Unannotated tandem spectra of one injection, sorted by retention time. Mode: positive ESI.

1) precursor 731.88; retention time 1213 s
713.283 999
671.407 396
452.961 390
689.906 257
577.360 226
401.781 226
714.550 225
398.225 214
561.994 199
594.763 198

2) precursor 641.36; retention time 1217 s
549.381 999
623.306 547
563.499 238
221.136 141
377.315 133
323.166 125
483.306 123
364.307 115
581.375 113
535.388 78

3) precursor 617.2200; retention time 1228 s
598.501 999
599.440 430
581.171 401
376.453 337
354.208 316
585.086 269
225.105 205
221.024 199
559.587 144
358.144 143

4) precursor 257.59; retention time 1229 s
87.958 999
88.892 255
239.079 229
240.212 216
196.972 197
102.090 142
229.200 141
201.245 133
103.055 122
207.157 96

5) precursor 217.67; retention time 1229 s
161.174 999
147.026 919
175.068 654
132.992 535
119.007 387
104.981 247
121.023 196
135.152 180
95.074 140
109.145 127

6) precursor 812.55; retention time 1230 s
715.524 999
752.572 463
716.518 333
469.362 152
753.590 148
655.532 133
583.389 123
656.529 48
365.288 47

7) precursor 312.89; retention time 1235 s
204.843 999
294.265 820
149.025 672
161.110 623
177.132 555
295.277 446
162.114 377
102.082 357
297.194 351
178.129 349

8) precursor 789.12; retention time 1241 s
563.227 999
771.328 408
285.295 261
545.537 257
335.384 181
561.187 133
511.197 114
717.144 97
735.307 86
753.365 82

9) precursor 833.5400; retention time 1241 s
555.270 999
605.278 446
556.298 205
606.310 118

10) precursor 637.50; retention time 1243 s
546.225 999
547.208 317
577.274 188
605.330 127
559.251 110
578.287 82
606.393 55
573.327 54
550.295 49
560.271 48

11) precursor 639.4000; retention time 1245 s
552.371 999
579.318 303
607.264 296
551.596 267
553.327 147
580.278 93
548.246 73
621.260 56
547.343 44
608.356 42

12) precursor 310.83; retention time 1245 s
161.099 999
255.253 631
134.991 583
293.246 510
177.084 358
275.287 280
237.108 247
241.038 124
269.075 111
202.942 104

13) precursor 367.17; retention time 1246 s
349.273 999
227.275 390
209.136 384
213.195 277
267.180 246
255.130 237
187.161 216
275.238 199
175.200 159
223.201 156

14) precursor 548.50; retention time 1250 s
236.162 999
521.269 883
530.469 549
531.543 158
237.212 113
290.199 98
412.363 54
502.369 54

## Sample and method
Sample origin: Okeania erythroflocculosa
MS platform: LTQ Advantage Max spectrometer
Sample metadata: method: LTQ Advantage Max
Title: Cyanobacteria, Okeania erythroflocculosa
